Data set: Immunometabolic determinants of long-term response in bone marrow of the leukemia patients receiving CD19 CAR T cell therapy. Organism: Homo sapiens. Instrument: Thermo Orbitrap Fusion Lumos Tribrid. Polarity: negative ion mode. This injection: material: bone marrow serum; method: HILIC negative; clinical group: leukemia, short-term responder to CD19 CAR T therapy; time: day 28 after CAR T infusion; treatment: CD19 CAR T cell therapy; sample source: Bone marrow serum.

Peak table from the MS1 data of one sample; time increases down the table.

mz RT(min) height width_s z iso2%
146.102 9.34 3.6e5 3 - -
343.995 9.34 3.2e5 4 - -
265.048 9.34 2.9e5 3 - -
293.045 9.34 2.7e5 2 - -
260.873 9.34 2.3e5 4 - -
310.054 9.34 1.9e5 2 - -
293.054 9.34 1.9e5 3 - -
251.032 9.34 1.8e5 4 - -
287.030 9.34 1.2e5 4 - -
178.963 9.34 1.2e5 8 - -
146.046 9.34 1.1e5 6 - -
189.052 9.34 8.4e4 3 - -
315.036 9.34 7.4e4 3 - -
227.101 9.35 4.7e5 5 1 -
253.032 9.35 3.5e5 3 - -
132.030 9.35 1.7e5 5 - -
299.170 9.35 1.7e5 3 1 -
319.063 9.35 1.5e5 4 - -
261.073 9.35 1.3e5 3 - -
313.186 9.35 1.1e5 3 - -
273.014 9.35 9.7e4 4 - -
332.110 9.35 8.3e4 2 - -
265.057 9.35 8.2e4 5 - -
341.192 9.35 8.2e4 3 - -
213.086 9.36 4.7e5 4 1 -
318.094 9.36 4.1e5 3 1 -
119.017 9.36 2.6e5 37 - -
200.945 9.36 1.9e5 5 - -
305.048 9.36 1.3e5 4 1 21
255.108 9.36 1.0e5 5 - -
166.984 9.36 1.0e5 23 - -
285.154 9.36 8.3e4 4 - -
208.935 9.36 1.2e5 4 - -
236.105 9.36 1.2e5 27 1 -
145.062 9.36 1.1e5 5 - -
238.901 9.36 7.7e4 4 - -
259.022 9.36 7.4e4 5 - -
251.041 9.36 7.4e4 4 - -
302.147 9.37 2.4e5 3 1 -
96.976 9.37 1.7e5 22 - -
179.038 9.37 9.3e4 25 - -
221.060 9.37 8.9e4 3 - -
324.129 9.37 7.8e4 2 - -
182.032 9.37 7.4e4 6 - -
274.141 9.38 4.7e5 3 1 -
296.123 9.38 1.8e5 3 - -
247.057 9.38 1.1e5 3 - -
229.047 9.38 1.1e5 3 - -
173.957 9.38 7.7e4 4 - -
375.042 9.39 4.0e5 3 1 -
128.035 9.39 8.8e4 7 - -
260.125 9.40 1.5e5 3 - -
400.023 9.41 2.0e5 5 1 -
360.116 9.41 9.4e4 2 - -
73.029 9.42 6.6e5 5 - -
175.018 9.42 5.0e5 3 - -
177.034 9.42 1.9e5 4 - -
415.988 9.42 1.6e5 2 - -
394.006 9.42 1.5e5 3 - -
194.039 9.42 1.4e5 9 - -
151.985 9.42 1.3e5 3 - -
143.046 9.42 1.2e5 3 - -
197.049 9.42 1.0e5 10 - -
558.044 9.42 8.7e4 2 - -
120.012 9.43 6.2e5 4 - -
75.009 9.43 4.0e5 344 - -
358.966 9.43 1.6e5 3 - -
501.023 9.43 1.2e5 3 - -
336.985 9.43 1.1e5 6 - -
74.007 9.43 9.9e4 4 - -
380.948 9.43 8.9e4 3 - -
523.005 9.43 8.6e4 3 - -
343.002 9.45 3.2e5 7 1 -
161.093 9.45 1.5e5 5 - -
358.976 9.45 1.1e5 5 - -
380.958 9.46 1.3e5 8 1 -
73.030 9.47 6.0e5 2 - -
368.059 9.48 1.4e6 3 1 7
390.041 9.48 3.4e5 3 - -
412.023 9.48 1.5e5 3 - -
341.966 9.49 1.0e5 17 - -
425.081 9.51 8.7e5 3 1 7
447.063 9.51 2.6e5 3 1 7
469.045 9.51 1.1e5 3 - -
337.108 9.52 1.9e5 2 2 -
482.103 9.53 2.6e5 2 - -
504.084 9.53 7.4e4 2 - -
96.970 9.54 5.8e5 27 - -
208.935 9.54 1.9e5 13 - -
172.958 9.55 8.4e5 14 - -
154.947 9.55 1.9e5 15 - -
196.994 9.55 1.4e5 22 - -
174.954 9.55 9.7e4 14 - -
307.151 9.55 7.5e4 4 - -
232.925 9.56 3.4e5 13 - -
223.020 9.56 1.1e5 20 - -
173.957 9.56 8.6e4 14 - -
142.020 9.58 1.9e5 213 - -
178.973 9.58 1.8e5 19 - -
323.146 9.62 1.7e5 3 1 -
